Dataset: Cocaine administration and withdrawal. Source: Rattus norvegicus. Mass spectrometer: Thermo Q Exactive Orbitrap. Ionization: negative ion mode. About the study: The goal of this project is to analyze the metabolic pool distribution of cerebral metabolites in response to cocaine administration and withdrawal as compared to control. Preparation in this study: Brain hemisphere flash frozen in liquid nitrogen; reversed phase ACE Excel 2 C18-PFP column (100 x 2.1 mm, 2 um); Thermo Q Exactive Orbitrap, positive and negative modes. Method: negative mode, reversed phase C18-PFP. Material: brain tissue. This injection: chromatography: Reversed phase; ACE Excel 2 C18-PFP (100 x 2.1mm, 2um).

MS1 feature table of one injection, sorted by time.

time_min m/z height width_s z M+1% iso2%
5.62 759.6 5.1e4 16 - - -
5.63 591.9 4.1e4 2 1 20 -
5.64 508.5 1.0e5 8 - - -
5.65 309.3 6.8e5 2 1 20 4
5.67 478.3 2.3e5 2 1 30 -
5.67 363.2 7.3e4 2 1 21 -
5.67 855.5 6.7e4 5 1 47 -
5.67 890.1 5.4e4 11 - - -
5.67 275.3 4.5e4 2 1 27 -
5.69 452.3 1.2e5 2 1 25 -
5.69 554.1 8.4e4 2 1 27 9
5.69 568.1 6.0e4 2 1 53 -
5.69 688.5 7.9e4 8 - - -
5.72 796.6 4.2e4 4 - - -
5.74 478.4 1.2e6 2 1 26 5
5.74 297.4 2.5e5 2 1 24 21
5.74 561.7 8.3e4 2 1 26 -
5.74 956.9 6.3e4 2 1 79 -
5.74 890.3 5.9e4 13 - - -
5.75 618.0 7.4e4 2 1 24 -
5.75 604.0 7.0e4 3 1 50 12
5.75 796.2 5.6e4 9 1 57 -
5.75 695.4 4.9e4 2 1 42 16
5.76 336.4 8.9e4 4 1 29 -
5.78 580.1 8.4e4 2 1 19 9
5.78 594.0 8.1e4 2 1 34 12
5.79 283.2 2.6e5 2 1 24 -
5.79 406.9 5.7e4 2 - - -
5.79 315.2 4.9e4 2 - - -
5.79 374.9 4.5e4 2 1 36 -
5.80 389.2 4.3e5 2 1 23 5
5.80 301.3 1.4e5 2 1 20 -
5.80 418.8 4.4e4 2 1 24 -
5.84 277.3 4.1e5 3 1 21 -
5.84 365.2 1.8e5 2 1 19 -
5.84 351.0 1.6e5 3 1 20 -
5.84 394.9 1.5e5 3 1 21 11
5.84 259.3 1.1e5 2 1 19 3
5.84 394.2 8.6e4 1 - - -
5.85 875.3 2.4e5 46 - - -
5.86 832.6 6.3e4 14 1 60 -
5.87 876.3 1.2e5 33 - - -
5.88 311.4 1.6e6 2 1 25 3
5.88 958.5 4.3e4 3 1 83 -
5.89 874.1 7.5e4 8 - - -
5.89 446.5 7.0e4 17 1 43 -
5.90 874.7 1.6e5 8 - - -
5.90 559.5 1.2e5 13 - - -
5.90 400.5 7.9e4 3 - - -
5.90 356.8 6.9e4 4 1 18 -
5.90 403.4 4.7e4 9 - - -
5.91 253.3 5.1e5 2 1 18 -
5.91 283.3 2.4e5 4 1 24 -
5.91 370.9 2.0e5 2 1 17 -
5.91 326.9 1.5e5 2 1 23 -
5.91 400.9 6.3e4 5 1 34 -
5.91 357.0 4.7e4 3 1 26 -
5.92 891.3 4.8e4 10 - - -
5.93 717.6 6.2e4 12 1 53 -
5.94 645.8 1.2e5 8 - - -
5.94 560.6 5.4e4 15 - - -
5.95 445.4 1.9e5 12 - - -
5.95 556.1 5.7e4 2 - - -
5.95 661.6 5.0e4 7 1 40 27
5.96 415.2 1.3e5 2 1 25 -
5.96 352.8 5.1e4 2 - - -
5.96 480.4 7.7e5 2 1 29 6
5.96 345.3 3.4e5 21 1 28 -
5.96 279.3 1.4e5 2 1 20 -
5.96 517.5 7.8e4 12 - - -
5.96 660.7 5.7e4 13 - - -
5.96 359.4 4.2e4 10 - - -
5.97 646.6 6.9e5 15 1 40 19
5.98 759.6 1.0e5 13 1 55 -
5.98 742.5 6.3e4 14 - - -
5.98 902.3 4.8e4 11 - - -
5.98 888.5 4.2e4 6 - - -
5.98 299.3 4.0e4 2 1 34 -
5.99 391.2 6.4e5 2 1 33 5
5.99 303.3 6.0e5 2 1 21 2
5.99 285.3 5.6e5 2 1 26 2
5.99 377.1 2.3e5 2 1 22 5
5.99 409.0 1.4e5 2 1 23 -
5.99 317.2 1.1e5 2 1 20 8
5.99 419.9 8.0e4 3 - - -
6.00 420.8 2.6e5 2 1 19 -
6.00 395.5 8.9e4 6 - - -
6.00 376.4 6.3e4 2 - - -
6.00 979.6 6.9e4 5 - - -
6.01 873.8 6.9e4 4 - - -
6.01 873.1 5.8e4 7 - - -
6.02 582.1 1.2e5 3 1 32 10
6.02 596.0 1.0e5 3 1 43 -
6.02 979.2 5.5e4 5 1 66 -
6.03 279.3 8.2e5 2 1 20 -
6.03 396.8 3.4e5 2 1 17 5
6.03 352.9 2.7e5 3 1 25 6
6.04 877.5 4.7e4 6 - - -
6.05 325.3 4.0e4 3 - - -
6.07 807.5 9.8e4 4 1 52 -
